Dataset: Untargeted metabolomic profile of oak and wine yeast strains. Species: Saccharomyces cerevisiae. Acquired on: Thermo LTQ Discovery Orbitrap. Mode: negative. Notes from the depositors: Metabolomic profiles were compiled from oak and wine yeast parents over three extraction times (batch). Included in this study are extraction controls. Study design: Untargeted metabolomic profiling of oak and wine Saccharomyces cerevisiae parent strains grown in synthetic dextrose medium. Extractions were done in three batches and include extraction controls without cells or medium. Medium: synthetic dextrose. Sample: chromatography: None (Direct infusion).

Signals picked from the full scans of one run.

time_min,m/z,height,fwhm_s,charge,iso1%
0.04,655.726,3.5e5,4,-,-
0.06,656.187,2.0e5,8,-,-
0.06,72.926,3.5e4,2,-,-
0.06,655.991,2.8e5,9,-,-
0.06,656.276,2.2e5,4,-,-
0.06,164.043,6.8e4,2,-,-
0.06,72.922,3.4e4,5,-,-
0.07,655.831,4.1e5,3,-,-
0.07,656.379,1.0e5,3,-,-
0.07,656.433,9.8e4,4,-,-
0.07,164.021,6.8e4,9,-,-
0.08,656.089,3.4e5,6,-,-
0.08,656.359,1.9e5,1,-,-
0.08,163.999,1.1e5,5,-,-
0.08,72.928,5.9e4,5,-,-
0.08,164.095,4.8e4,3,-,-
0.08,164.075,4.7e4,5,-,-
0.08,299.005,3.9e4,3,-,-
0.08,83.014,3.6e4,3,-,-
0.09,656.018,3.4e5,8,-,-
0.09,338.989,1.5e5,2,-,-
0.09,259.022,1.3e5,11,-,-
0.09,164.008,1.2e5,5,-,-
0.09,163.978,7.9e4,17,-,-
0.09,72.894,7.5e4,6,-,-
0.09,72.871,6.9e4,11,-,-
0.09,72.901,6.5e4,4,-,-
0.09,216.919,5.2e4,4,-,-
0.09,72.915,5.0e4,5,-,-
0.09,72.916,4.9e4,5,-,-
0.09,72.918,4.5e4,4,-,-
0.09,775.460,3.7e4,2,-,-
0.09,72.930,3.3e4,4,-,-
0.09,656.919,2.5e4,4,-,-
0.10,96.960,9.2e6,2,-,-
0.10,655.771,3.8e5,3,-,-
0.10,71.014,1.9e5,2,-,-
0.10,314.864,1.2e5,4,-,-
0.10,677.496,4.9e4,11,-,-
0.10,419.522,3.4e4,3,-,-
0.10,236.057,3.2e4,6,-,-
0.11,314.877,4.3e4,3,-,-
0.11,164.070,3.7e4,6,-,-
0.11,227.140,3.1e4,4,-,-
0.12,216.909,4.1e5,8,-,-
0.12,352.833,1.4e5,6,-,-
0.12,297.153,7.7e4,7,-,-
0.12,339.200,6.6e4,3,-,-
0.12,292.895,4.5e4,5,-,-
0.12,127.052,3.1e4,9,-,-
0.13,98.956,5.3e5,9,-,-
0.13,655.932,5.0e5,3,-,-
0.13,655.901,4.7e5,5,-,-
0.13,656.138,4.1e5,3,-,-
0.13,655.856,3.5e5,4,-,-
0.13,330.851,2.8e5,6,-,-
0.13,171.139,2.1e5,9,-,-
0.13,228.205,1.9e5,7,-,-
0.13,131.083,1.5e5,15,-,-
0.13,311.168,1.5e5,10,-,-
0.13,271.228,1.1e5,8,-,-
0.13,102.056,1.1e5,9,-,-
0.13,253.217,7.4e4,9,-,-
0.13,265.148,5.3e4,8,-,-
0.13,332.847,5.0e4,5,-,-
0.13,326.533,4.6e4,4,-,-
0.13,272.088,3.9e4,3,-,-
0.13,195.927,3.5e4,6,-,-
0.13,450.798,3.1e4,5,-,-
0.14,655.881,4.1e5,9,-,-
0.14,655.756,4.7e5,3,-,-
0.14,163.949,9.7e4,8,-,-
0.15,96.960,1.2e7,4,-,-
0.15,79.958,1.3e6,7,-,-
0.15,227.202,1.1e6,8,-,-
0.15,325.184,1.4e5,10,1,15
0.15,87.009,1.1e5,13,-,-
0.15,504.729,8.9e4,7,-,-
0.15,655.474,8.9e4,3,-,-
0.15,97.960,8.8e4,7,-,-
0.15,199.170,8.3e4,7,-,-
0.15,488.755,6.7e4,7,-,-
0.15,116.072,5.3e4,11,-,-
0.15,72.860,5.1e4,8,-,-
0.15,326.613,4.6e4,3,-,-
0.15,88.041,4.2e4,9,-,-
0.15,312.172,3.8e4,5,-,-
0.15,506.726,3.2e4,4,-,-
0.16,194.928,2.7e6,7,-,-
0.16,368.807,4.2e5,7,-,-
0.16,655.702,2.8e5,5,-,-
0.16,234.883,9.5e4,8,-,-
0.16,163.923,8.9e4,13,-,-
0.16,466.773,8.8e4,6,-,-
0.16,72.848,8.3e4,5,-,-
0.16,72.838,6.1e4,12,-,-
0.16,81.953,5.9e4,6,-,-
0.16,130.088,5.2e4,9,-,-
0.16,163.845,3.8e4,4,-,-
0.16,72.820,2.5e4,5,-,-
0.17,655.555,2.0e5,3,-,-
0.17,91.040,1.9e5,10,-,-
0.17,59.014,1.7e5,6,-,-
0.17,281.248,1.5e5,9,-,-
0.17,256.236,1.1e5,7,-,-
0.17,299.259,1.0e5,8,-,-
0.17,655.203,5.3e4,5,-,-
0.17,269.212,4.7e4,6,-,-
0.17,163.883,4.2e4,5,-,-
0.17,81.639,3.1e4,9,-,-
0.18,232.883,2.5e6,8,-,-
0.18,194.937,5.4e5,7,-,-
0.18,89.025,5.2e5,11,-,-
0.18,655.969,2.8e5,1,-,-
0.18,71.014,2.3e5,14,-,-
0.18,196.923,2.1e5,7,-,-
0.18,495.042,1.9e5,7,-,-
0.18,119.035,1.6e5,13,-,-
0.18,78.959,1.6e5,12,-,-
0.18,143.035,1.3e5,15,-,-
0.18,234.878,1.2e5,9,-,-
0.18,370.803,8.6e4,8,-,-
0.18,98.965,7.6e4,7,-,-
0.18,306.076,7.5e4,13,-,-
0.18,72.838,5.0e4,8,-,-
0.18,72.850,5.0e4,3,-,-
0.18,679.525,4.9e4,5,-,-
0.18,163.857,4.7e4,6,-,-
0.18,180.060,3.6e4,8,-,-
0.18,75.009,3.3e4,2,-,-
0.18,139.017,2.9e4,6,-,-
0.18,134.916,2.0e5,13,-,-
0.18,326.546,1.4e5,3,-,-
0.18,270.839,1.1e5,6,-,-
0.18,131.035,5.5e4,16,-,-
0.18,700.105,4.9e4,3,-,-
0.18,229.012,4.3e4,8,-,-
0.18,434.928,3.4e4,9,-,-
0.19,655.600,3.5e5,3,-,-
0.19,655.462,1.8e5,2,-,-
0.19,272.056,1.0e5,5,-,-
0.19,163.873,8.3e4,4,-,-
0.19,254.958,7.8e4,7,-,-
0.19,163.904,7.4e4,4,-,-
0.19,254.865,4.9e4,5,-,-
0.19,404.044,4.2e4,4,-,-
0.20,655.737,4.6e5,4,-,-
0.20,656.158,1.1e5,3,-,-
0.20,163.937,8.3e4,7,-,-
0.20,486.185,4.0e4,2,-,-
0.20,281.969,3.6e4,8,-,-
0.21,224.948,1.1e5,10,-,-
0.21,308.795,5.3e4,4,-,-
0.21,216.919,4.5e4,6,-,-
0.22,277.023,4.9e5,6,-,-
0.22,232.893,2.6e5,8,-,-
0.22,314.979,2.5e5,7,-,-
0.22,450.902,1.6e5,8,-,-
0.22,656.449,1.2e5,5,-,-
0.22,164.014,9.5e4,3,-,-
0.22,164.009,8.5e4,4,-,-
0.22,280.985,6.8e4,9,-,-
0.22,406.763,5.6e4,8,-,-
0.22,164.071,5.6e4,6,-,-
0.22,310.011,5.4e4,11,-,-
0.22,164.044,3.3e4,2,-,-
0.22,96.970,4.9e5,9,-,-
0.22,655.619,4.3e5,2,-,-
0.22,277.033,3.6e5,7,1,8
0.22,326.564,1.8e5,4,-,-
0.22,655.335,1.5e5,2,-,-
0.22,206.937,1.3e5,8,-,-
0.22,163.901,9.7e4,12,-,-
0.22,132.030,8.4e4,7,-,-
0.22,319.925,4.6e4,5,-,-
0.22,215.033,3.1e4,7,-,-
0.23,146.046,4.0e5,12,-,-
0.23,656.040,3.5e5,5,-,-
0.23,656.222,3.0e5,5,-,-
0.23,164.058,8.4e4,4,-,-
0.23,163.995,7.8e4,6,-,-
0.23,72.912,6.9e4,4,-,-
0.23,164.029,6.3e4,5,-,-
0.23,72.921,4.1e4,2,-,-
0.23,72.905,3.7e4,6,-,-
0.23,360.123,3.1e4,7,-,-
0.24,655.926,5.8e5,2,-,-
0.24,656.146,2.3e5,2,-,-
0.24,163.982,1.2e5,3,-,-
0.24,163.992,1.0e5,9,-,-
0.24,168.991,1.0e5,9,-,-
0.24,72.900,4.9e4,6,-,-
0.24,326.109,4.2e4,3,-,-
0.24,700.091,3.7e4,7,-,-
0.24,114.028,2.8e4,4,-,-
0.25,656.209,3.8e5,3,-,-
0.25,656.296,2.2e5,2,-,-
0.25,59.014,1.5e5,8,-,-
0.25,164.054,1.0e5,4,-,-
0.25,164.050,8.2e4,5,-,-
0.25,72.913,7.0e4,3,-,-
0.25,195.688,5.7e4,8,-,-
0.25,164.077,5.6e4,3,-,-
0.25,72.915,5.2e4,3,-,-
0.25,83.014,4.7e4,18,-,-
0.26,179.056,6.1e5,15,-,-
0.26,145.062,4.4e5,14,-,-
0.26,359.119,2.8e5,7,-,-
0.26,174.089,1.6e5,10,-,-
0.26,655.361,1.5e5,9,-,-
0.26,156.991,1.3e5,5,-,-
0.26,325.125,1.3e5,6,-,-
0.26,194.947,9.5e4,9,-,-
0.26,655.327,8.2e4,5,-,-
0.26,217.012,7.7e4,8,-,-
0.26,352.935,6.7e4,6,-,-
0.26,397.075,6.1e4,9,-,-
0.26,244.893,5.4e4,7,-,-
0.26,232.902,5.3e4,9,-,-
0.26,532.996,4.2e4,3,-,-
0.26,452.900,4.2e4,7,-,-
0.26,655.517,3.0e5,2,-,-
0.26,655.458,2.4e5,6,-,-
0.26,163.874,8.4e4,7,-,-
0.26,184.002,7.7e4,9,-,-
0.26,655.292,7.1e4,11,-,-
0.26,72.829,5.2e4,4,-,-
0.26,175.061,2.5e4,3,-,-
0.27,173.105,3.3e4,14,-,-
0.28,655.788,5.0e5,5,-,-
0.28,679.524,6.3e4,7,-,-
0.29,655.949,1.9e5,4,-,-
0.29,366.108,7.9e4,6,-,-
0.29,314.988,6.8e4,3,-,-
0.29,247.063,3.6e4,2,-,-
0.30,367.105,3.1e5,9,1,12
0.30,163.946,9.8e4,5,-,-
0.30,183.018,4.5e4,6,-,-
0.30,270.849,3.4e4,9,-,-
0.30,163.895,7.3e4,6,-,-
0.30,72.850,6.4e4,4,-,-
0.30,163.942,6.0e4,5,-,-
0.30,486.184,5.1e4,5,-,-
0.30,72.845,5.1e4,8,-,-
0.31,655.612,4.5e5,5,-,-
0.31,655.721,3.3e5,10,-,-
0.31,655.414,2.5e5,3,-,-
0.31,326.591,1.6e5,5,-,-
0.31,159.007,1.5e5,13,-,-
0.31,163.878,9.2e4,5,-,-
0.31,163.916,8.9e4,5,-,-
0.31,272.828,8.1e4,8,-,-
0.31,72.848,5.8e4,6,-,-
0.31,72.846,5.5e4,7,-,-
0.31,72.835,5.3e4,3,-,-
0.31,72.853,5.2e4,12,-,-
0.31,72.818,3.7e4,4,-,-
0.32,326.601,2.0e5,3,-,-
0.32,164.018,9.1e4,5,-,-
0.32,158.970,8.4e4,8,-,-
0.32,116.960,6.6e4,13,-,-
0.32,190.882,5.2e4,11,-,-
0.32,376.945,5.1e4,10,-,-
0.32,234.872,4.3e4,3,-,-
0.32,254.967,4.2e4,6,-,-
0.32,261.002,4.0e4,6,-,-
0.32,145.098,3.9e4,5,-,-
0.33,655.927,3.7e5,4,-,-
0.33,655.832,3.5e5,7,-,-
0.33,655.432,9.2e4,6,-,-
0.33,163.892,7.8e4,14,-,-
0.33,72.880,5.0e4,17,-,-
0.33,72.837,4.9e4,6,-,-
0.33,163.869,4.1e4,5,-,-
0.33,232.929,3.7e4,8,-,-
0.33,72.831,3.1e4,5,-,-
0.34,163.938,1.0e5,4,-,-
0.35,656.229,3.4e5,3,-,-
0.35,656.178,3.1e5,13,-,-
0.35,164.040,1.1e5,4,-,-
0.35,72.909,7.7e4,3,-,-
0.35,307.084,3.6e4,6,-,-
0.35,139.017,3.3e4,8,-,-
0.35,157.064,1.6e5,15,-,-
0.35,164.064,6.8e4,7,-,-
0.35,164.075,6.0e4,3,-,-
0.35,656.572,5.0e4,3,-,-
0.35,486.109,4.5e4,2,-,-
0.35,699.995,3.8e4,2,-,-
0.36,164.008,9.7e4,4,-,-
0.36,96.970,9.0e4,9,-,-
0.36,336.817,8.3e4,9,-,-
0.36,163.904,7.8e4,9,-,-
0.36,154.916,6.6e4,11,-,-
0.36,141.090,3.5e4,7,-,-
0.36,419.500,3.3e4,4,-,-
0.36,357.141,3.0e4,2,-,-
0.37,655.532,2.1e5,5,-,-
0.37,163.933,7.9e4,1,-,-
0.38,198.905,1.7e5,12,-,-
0.38,220.887,1.5e5,10,-,-
0.38,163.974,1.2e5,5,-,-
0.38,160.949,7.3e4,12,-,-
0.38,272.837,5.7e4,10,-,-
0.38,182.931,3.8e4,5,-,-
0.38,81.640,2.5e4,2,-,-
0.39,655.982,4.5e5,6,-,-
0.39,655.815,3.8e5,9,-,-
0.39,236.861,2.9e5,9,-,-
0.39,326.559,2.2e5,5,-,-
0.39,656.476,1.5e5,5,-,-
0.39,180.988,4.7e4,9,-,-
0.39,97.030,2.8e4,3,-,-
0.39,115.017,1.2e5,11,-,-
0.40,656.067,3.2e5,3,-,-
0.40,656.347,1.6e5,4,-,-
0.40,164.024,9.4e4,5,-,-
0.40,164.033,9.1e4,4,-,-
0.40,72.896,9.0e4,4,-,-
0.40,72.904,7.2e4,6,-,-
0.40,164.069,6.5e4,4,-,-
0.40,238.859,6.2e4,13,-,-
0.40,72.917,4.3e4,6,-,-
0.40,115.077,3.9e4,7,-,-
0.41,656.396,1.2e5,5,-,-
0.41,164.002,7.7e4,9,-,-
0.41,72.893,6.7e4,9,-,-
0.41,195.692,6.3e4,10,-,-
0.42,656.094,3.8e5,3,-,-
0.42,656.310,2.5e5,5,-,-
0.42,326.585,2.0e5,6,-,-
0.42,164.016,8.5e4,4,-,-
0.42,164.110,3.9e4,3,-,-
0.43,164.054,6.5e4,5,-,-
0.43,655.945,3.1e5,5,3,68
0.43,655.624,2.2e5,1,-,-
0.43,655.346,1.1e5,3,-,-
0.43,163.901,6.0e4,4,-,-
0.43,276.854,4.7e4,6,-,-
0.43,81.648,2.5e4,6,-,-
0.44,655.884,4.4e5,3,-,-
0.44,655.562,2.6e5,3,-,-
0.44,326.615,1.9e5,3,-,-
0.44,163.966,9.8e4,11,-,-
0.44,72.876,7.8e4,4,-,-
0.44,196.962,7.1e4,9,-,-
0.44,163.897,6.9e4,2,-,-
0.45,655.401,1.5e5,3,-,-
0.45,163.962,1.1e5,5,-,-
0.45,72.873,8.6e4,2,-,-
0.45,163.977,7.9e4,4,-,-
0.45,293.179,4.7e4,23,-,-
0.46,655.738,3.0e5,5,-,-
0.46,655.517,2.8e5,4,3,155
0.46,163.867,8.8e4,2,-,-
0.46,655.189,8.1e4,4,-,-
0.46,236.056,5.2e4,12,-,-
0.46,72.839,4.7e4,4,-,-
0.47,655.437,3.9e5,2,-,-
0.47,655.494,2.6e5,4,-,-
0.47,655.695,2.3e5,7,-,-
0.47,163.890,9.5e4,3,-,-
0.47,163.884,6.6e4,2,-,-
0.47,163.920,6.5e4,13,-,-
0.47,163.931,5.9e4,6,-,-
0.47,72.844,5.9e4,3,-,-
0.47,163.860,5.7e4,3,-,-
0.47,163.934,5.0e4,5,-,-
0.47,72.851,4.6e4,3,-,-
0.47,72.899,7.6e4,4,-,-
0.47,72.891,7.4e4,6,-,-
0.48,103.040,7.3e5,15,-,-
0.48,656.585,9.0e4,4,-,-
0.48,164.019,6.0e4,4,-,-
0.48,198.987,2.5e4,3,-,-
0.49,164.045,8.7e4,8,-,-
0.49,164.075,6.0e4,3,-,-
0.49,164.103,5.4e4,2,-,-
0.50,656.386,3.5e5,4,-,-
0.50,656.515,2.2e5,5,-,-
0.50,164.087,8.4e4,4,-,-
0.50,164.095,8.1e4,2,-,-
0.50,164.120,8.0e4,2,-,-
0.50,72.917,7.1e4,3,-,-
0.50,72.916,7.1e4,5,-,-
0.50,656.672,6.6e4,6,-,-
0.50,72.934,5.8e4,3,-,-
0.50,72.925,5.6e4,9,-,-
0.50,164.151,4.6e4,3,-,-
0.50,72.945,4.0e4,3,-,-
0.50,72.954,3.4e4,3,-,-
0.50,79.958,3.0e4,2,-,-
0.50,164.113,2.8e4,3,-,-
0.51,656.240,5.4e5,3,-,-
0.51,164.080,8.5e4,2,-,-
0.51,164.065,8.5e4,8,-,-
0.51,72.912,7.6e4,5,-,-
0.51,164.060,6.9e4,3,-,-
0.51,72.929,4.1e4,4,-,-
0.51,72.889,7.5e4,3,-,-
